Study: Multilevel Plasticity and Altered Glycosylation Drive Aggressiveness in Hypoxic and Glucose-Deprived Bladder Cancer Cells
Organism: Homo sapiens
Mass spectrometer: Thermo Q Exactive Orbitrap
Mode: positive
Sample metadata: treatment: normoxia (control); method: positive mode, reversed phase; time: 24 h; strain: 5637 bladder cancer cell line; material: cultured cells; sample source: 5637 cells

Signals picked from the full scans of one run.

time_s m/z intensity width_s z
54 132.1018 5.3e6 6 1
54 113.0349 1.4e6 5 -
54 86.0971 1.1e6 5 -
58 172.9564 2.0e6 15 1
58 115.9578 3.6e5 12 -
59 131.9300 1.9e6 23 -
59 193.9301 1.7e6 19 -
59 127.9796 1.6e6 13 -
59 177.9577 1.2e6 15 -
59 181.9794 6.9e5 14 -
59 234.9566 6.7e5 13 -
59 199.9900 5.9e5 13 -
59 174.0343 5.5e5 9 -
59 133.9270 5.3e5 25 -
59 218.9843 4.4e5 13 -
59 130.9331 3.8e5 21 -
59 195.9683 3.8e5 21 -
60 104.1075 1.4e7 17 -
60 134.0394 2.1e6 13 -
60 149.9404 6.5e5 22 -
62 110.0205 1.4e6 13 -
62 102.0344 6.8e5 13 -
63 98.5126 5.1e6 14 -
63 154.9903 2.6e6 13 1
63 123.0407 6.3e5 13 1
63 111.0237 4.8e5 20 -
64 120.0239 6.9e6 18 -
64 143.0396 3.5e6 14 1
64 89.5074 2.4e6 14 -
67 169.9774 1.1e6 13 -
67 144.9821 5.4e5 16 -
67 155.9743 4.5e5 101 -
67 224.9485 3.9e5 17 -
71 128.9510 8.6e6 23 1
71 172.9771 2.1e6 13 1
71 146.9614 9.9e5 18 -
71 126.9557 5.6e5 23 -
71 210.9329 4.4e5 13 -
75 141.9587 1.3e7 50 1
75 130.9666 6.7e6 53 1
75 148.9771 2.6e6 15 -
75 159.9692 2.5e6 52 -
75 140.9617 2.3e6 264 1
75 158.9614 2.2e6 46 -
75 107.9509 1.2e6 12 -
75 99.0810 1.1e6 53 1
75 109.1016 9.9e5 312 1
75 110.0092 9.6e5 164 1
75 128.0195 8.7e5 17 1
75 79.0187 7.7e5 43 -
75 139.9633 7.6e5 79 -
75 139.1118 7.2e5 430 -
75 102.9708 5.5e5 13 -
75 125.9613 4.5e5 10 -
75 158.9723 4.5e5 55 -
75 137.0597 4.3e5 377 -
75 127.1119 4.3e5 317 -
75 128.9713 4.2e5 54 -
75 276.8967 3.8e5 12 -
76 103.0395 1.9e6 23 1
76 101.0602 1.4e6 220 -
76 121.0651 1.2e6 115 -
76 111.0921 6.8e5 445 -
76 163.0754 5.9e5 48 -
76 163.1117 5.2e5 415 1
76 164.1434 3.9e5 474 -
77 308.0909 4.1e7 4 -
77 348.0702 4.4e6 4 -
77 113.0350 1.7e6 5 -
77 174.9916 1.4e6 5 -
77 130.0501 1.1e6 5 -
77 161.0961 5.8e5 422 -
77 151.0183 5.2e5 5 -
77 318.1195 4.7e5 4 -
78 137.0458 1.0e8 5 -
78 123.0555 1.9e7 5 -
78 159.0278 7.6e6 5 -
78 136.0758 1.9e6 5 -
78 174.0343 1.5e6 6 -
78 133.0078 9.6e5 5 -
78 136.0619 9.5e5 5 -
78 185.9849 9.2e5 6 -
78 70.0134 8.0e5 61 -
78 147.0442 4.3e5 6 -
78 119.0495 3.9e5 5 -
85 148.9771 2.2e6 14 1
88 132.1020 2.8e7 6 1
88 86.0971 4.5e6 10 1
88 291.0698 1.3e6 6 -
88 133.0860 7.6e5 95 -
88 163.1230 6.3e5 37 1
88 152.0568 3.6e5 6 -
89 268.1040 4.3e6 5 1
89 269.0880 1.8e6 6 1
89 307.0438 7.7e5 6 -
89 284.0989 4.9e5 5 -
90 73.0656 1.4e6 187 -
93 163.0390 5.2e6 445 1
93 159.0652 7.6e5 285 -
94 130.0081 1.1e6 198 -
95 79.0219 3.0e6 62 -
97 148.9771 1.8e6 24 -
100 276.8966 4.4e5 59 -
102 102.0135 3.7e6 205 -
103 250.0934 1.1e6 4 -
103 263.0695 4.4e5 5 -
104 166.0863 3.2e7 5 1
104 120.0810 2.9e7 5 1
104 103.0547 1.2e6 4 -
104 131.0493 6.0e5 4 -
104 201.0083 5.2e5 71 -
104 149.0598 4.5e5 6 -
107 131.9744 1.6e6 256 -
109 220.1180 2.9e6 5 -
109 171.9930 2.2e6 228 -
113 232.1544 3.4e6 5 1
115 621.0671 5.6e5 5 -
116 621.3180 2.1e6 5 -
116 621.4431 2.0e6 5 -
116 709.9333 1.9e6 5 -
116 710.0765 1.7e6 5 -
116 621.5682 1.6e6 5 -
116 621.1925 1.5e6 5 2
116 709.7901 1.3e6 6 -
116 710.2197 1.2e6 5 -
116 710.3627 8.5e5 5 -
116 828.0869 6.1e5 6 3
116 709.6469 5.3e5 5 -
116 827.9197 5.1e5 6 3
116 710.5061 4.5e5 6 -
116 621.8189 4.5e5 6 -
117 146.1175 7.1e5 6 -
118 298.0967 6.7e6 4 1
118 84.0815 4.5e6 54 -
118 618.0727 1.2e6 5 -
118 617.9472 1.0e6 5 -
118 706.2244 9.6e5 8 -
118 617.8219 8.0e5 5 2
118 706.3681 7.0e5 5 -
118 136.0618 6.9e5 5 -
120 200.0473 1.3e8 4 1
120 154.0418 3.5e7 4 1
120 188.0707 5.3e6 5 1
120 205.0971 4.8e6 5 1
120 118.0654 2.6e6 5 -
120 119.0732 1.3e6 4 -
120 618.1982 1.1e6 5 -
120 706.0812 8.9e5 6 -
120 157.0422 8.7e5 4 -
120 705.9378 7.4e5 6 -
120 141.0102 7.1e5 4 -
120 283.9995 5.1e5 5 -
120 299.9719 5.1e5 5 -
120 549.3992 4.9e5 5 -
120 823.5931 4.1e5 6 -
120 706.5102 4.0e5 6 -
120 617.6970 3.7e5 6 -
120 294.9930 3.7e5 4 -
120 549.2878 3.6e5 5 -
122 167.1067 7.5e5 25 -
122 242.0109 7.2e5 5 -
123 158.0029 6.8e5 186 -
126 141.9587 7.8e6 85 -
127 174.1853 1.2e6 11 1
127 180.1019 4.7e5 5 -
130 246.1699 1.5e6 5 -
130 109.0228 3.8e5 25 -
131 130.1592 5.7e6 20 1
132 155.1066 5.5e5 34 -
132 110.5221 4.5e5 11 -
137 122.0967 5.3e6 28 1
137 183.1017 1.2e6 21 -
137 114.9673 5.3e5 296 -
142 214.0629 8.8e5 5 -
142 215.1254 3.8e5 10 -
145 180.0655 5.7e5 4 -
146 211.1329 3.9e5 10 -
147 111.9687 1.6e6 306 -
147 109.0227 4.6e5 9 -
149 99.0142 4.9e5 83 -
152 89.5074 4.6e6 18 -
152 240.1805 8.4e5 8 1
152 170.1176 6.9e5 5 -
154 123.1171 9.3e5 10 1
154 107.0860 5.2e5 19 -
155 198.0009 3.8e5 202 -
162 211.1329 6.6e5 11 1
164 123.0406 2.6e6 58 -
164 270.0422 6.4e5 5 -
164 91.0281 3.8e5 385 -
167 116.1073 6.4e5 19 -
171 165.0911 2.5e6 9 1
171 143.0490 1.3e6 9 -
171 267.0539 5.6e5 9 -
171 131.5413 5.1e5 9 -
174 251.1852 6.9e5 7 1
177 218.2115 9.2e5 5 -
177 109.0228 5.9e5 25 -
181 81.5213 3.9e6 87 -
181 110.5221 7.7e5 48 -
182 113.9640 2.1e7 308 1
182 112.9672 3.6e6 402 -
182 219.9483 5.9e5 183 -
182 179.9904 4.5e5 193 -
182 230.8899 3.8e5 232 -
184 143.0396 1.2e7 209 1
184 98.5126 7.3e6 127 -
184 247.9432 1.3e6 206 -
184 167.1067 6.3e5 25 1
184 88.5097 3.7e5 263 -
186 89.5074 4.9e6 15 -
190 284.0578 8.8e5 5 -
192 216.1958 1.3e6 6 1
195 79.0219 2.9e6 95 -
197 81.5213 4.0e6 15 -
200 141.9587 7.0e6 9 -
201 198.1489 5.2e5 6 -
201 113.9664 4.3e5 5 -
205 236.1128 4.7e5 129 -
208 97.5150 5.1e5 301 -
212 81.5213 4.1e6 6 -
213 89.5074 4.9e6 12 -
215 130.1228 5.1e5 11 -
217 171.1492 7.4e5 26 -
223 81.5213 3.9e6 10 -
225 90.0090 3.6e5 14 -
226 89.5075 4.8e6 5 -
230 141.9587 6.9e6 178 -
230 287.8886 6.6e5 203 -
231 81.5213 4.3e6 14 -
231 212.1645 6.9e5 6 -
231 231.9709 6.0e5 196 -
233 246.2427 5.7e5 6 -
233 328.9150 4.5e5 188 -
238 244.2059 1.4e6 9 1
241 81.5213 4.3e6 13 -
241 79.0219 3.2e6 55 1
241 73.5326 5.0e5 346 -
243 99.0142 5.1e5 98 -
245 335.1058 5.3e5 6 -
245 160.0427 5.2e5 6 -
246 203.9760 4.3e5 196 -
251 84.0814 4.6e6 300 -
251 110.5221 9.3e5 70 -
251 84.9604 8.7e5 388 -
252 89.5075 4.9e6 5 -
252 89.0089 9.8e5 371 -
253 81.5213 4.2e6 12 -
256 98.0141 1.3e6 422 -
257 89.5073 5.1e6 16 -
257 90.0090 4.2e5 40 -
259 89.5075 4.7e6 6 -
262 128.1072 1.4e6 478 -
262 143.9968 8.5e5 421 -
262 74.0608 5.4e5 451 -
263 226.1801 3.5e6 7 1
263 244.1907 2.6e6 7 1
263 144.1383 8.3e5 9 -
269 79.0219 3.2e6 31 -
269 216.1594 3.8e5 9 -
271 182.9852 1.1e7 297 -
271 300.9203 4.4e5 250 -
272 212.0198 1.8e6 9 1
273 81.5213 4.2e6 22 -
274 197.0009 4.0e5 214 -
276 99.0142 4.4e5 22 -
276 173.1650 3.8e5 12 -
279 108.0812 7.8e5 841 -
282 138.9953 9.6e5 289 -
282 110.5221 8.7e5 31 -
282 155.9935 8.6e5 272 -
284 199.9753 5.8e5 278 -
284 183.9888 5.3e5 279 -
286 154.9902 2.0e7 291 -
286 125.9864 9.3e6 392 1
286 89.5074 5.3e6 24 -
286 82.5378 1.2e6 413 -
286 111.0808 5.6e5 380 -
286 113.9664 4.9e5 11 -
287 274.2739 4.8e6 9 1
289 301.2848 9.1e5 9 1
291 110.0204 1.1e7 286 -
291 151.0353 1.8e6 395 -
291 318.3001 1.6e6 9 1
291 152.9949 1.3e6 282 -
291 82.0145 5.6e5 374 -
291 230.2478 5.5e5 10 -
292 180.9898 7.0e5 284 -
293 173.0856 1.2e6 828 -
294 89.5074 5.0e6 14 -
294 81.5213 4.5e6 26 -
299 271.9163 1.7e6 308 -
303 109.0228 7.4e5 232 -
305 89.5074 4.8e6 16 -
305 99.0142 4.0e5 30 -
307 110.5221 9.3e5 30 -
307 188.1070 4.5e5 844 -
312 79.0219 3.3e6 44 1
312 155.9906 4.7e5 264 -
313 192.1383 5.2e6 9 1
315 250.1777 4.5e5 15 -
317 228.1958 8.3e5 15 1
319 145.0353 1.1e6 244 -
325 104.1075 4.5e6 10 1
325 239.6157 3.9e6 10 2
325 252.1402 1.2e6 10 2
325 310.0912 8.6e5 11 2
325 318.0774 5.5e5 10 2
325 486.2104 4.6e5 8 2
327 440.2770 2.6e7 9 1
327 268.1151 6.9e6 10 2
327 260.1290 3.8e6 10 2
327 459.2505 1.4e6 8 2
327 467.2369 1.3e6 8 2
327 267.6168 1.1e6 10 -
327 462.2589 9.9e5 8 1
327 524.2295 8.6e5 10 1
327 540.2017 7.9e5 10 1
327 267.1174 4.9e5 9 -
327 482.2458 4.6e5 9 1
327 289.5778 3.7e5 10 -
327 494.1967 3.7e5 8 2
328 158.1540 2.0e6 11 1
333 99.0142 3.7e5 18 -
335 123.0406 3.6e6 344 -
335 172.1696 6.8e5 10 -
338 249.2060 3.5e6 10 1
338 271.1878 7.8e5 10 1
339 81.5213 4.3e6 23 -
339 173.1537 4.7e5 10 -
341 90.5265 4.8e6 416 -
341 302.3052 2.7e6 10 1
341 94.0457 1.8e6 369 -
341 112.9788 5.0e5 355 -
343 124.0414 4.7e5 376 -
344 511.4721 5.3e5 23 1
344 346.3314 4.7e5 10 1
346 312.9428 6.1e5 261 -
349 81.5213 4.2e6 15 -
349 281.0946 5.4e5 10 1
349 168.0162 4.1e5 332 -
356 114.0917 7.5e6 536 -
358 102.0918 8.9e5 436 -
358 300.2895 6.4e5 10 1
361 270.9194 4.0e5 368 -
363 149.0234 2.1e7 13 1
363 177.0546 8.0e6 10 1
363 245.0784 2.9e6 10 1
363 223.0965 2.7e6 10 1
363 172.0519 6.8e5 10 2
363 229.1046 6.7e5 10 -
363 180.0381 5.4e5 10 2
363 261.0523 4.9e5 10 -
363 323.0210 4.0e5 8 -
363 307.0487 3.8e5 9 -
363 190.0498 3.8e5 11 -
366 121.0287 4.3e5 27 -
367 81.5213 4.2e6 9 -
367 89.5076 3.7e6 8 -
367 153.9934 2.5e6 356 -
368 79.0219 3.1e6 176 -
372 109.5220 2.1e6 350 -
375 81.5213 4.1e6 8 -
376 167.0128 6.7e6 363 -
376 181.9883 2.4e6 377 -
377 317.1358 8.1e5 9 1
377 277.1434 7.5e5 9 1
379 327.0079 1.6e6 10 1
380 214.1260 6.4e5 10 -
380 331.0020 4.8e5 11 -
381 81.5213 3.8e6 11 -
384 102.5360 7.8e5 305 -
385 125.0381 6.0e5 373 -
388 184.0029 5.9e5 375 -
389 398.3263 1.1e6 10 1
393 330.3365 3.3e6 9 1
395 374.3628 8.0e5 9 1
396 415.2113 6.7e6 8 1
396 432.2379 4.7e6 8 1
396 453.1673 2.6e6 9 1
396 119.0858 2.0e6 22 1
396 437.1933 1.9e6 10 1
396 135.0806 9.1e5 34 1
396 110.5222 6.6e5 12 -
396 460.2692 6.0e5 8 1
396 247.5962 4.3e5 8 2
398 295.1102 1.9e6 9 1
398 279.1381 1.0e6 9 1
398 294.1132 4.6e5 9 1
398 514.3163 3.7e5 9 1
400 89.5074 2.6e6 19 -
403 448.3418 4.5e5 9 1
405 110.5221 6.2e5 50 -
407 102.0344 8.5e6 251 -
407 102.1282 4.6e6 431 -
407 97.9919 2.4e6 353 -
407 89.0716 2.1e6 324 -
407 139.0179 2.0e6 298 1
407 142.1227 1.2e6 637 -
407 115.0950 6.1e5 539 -
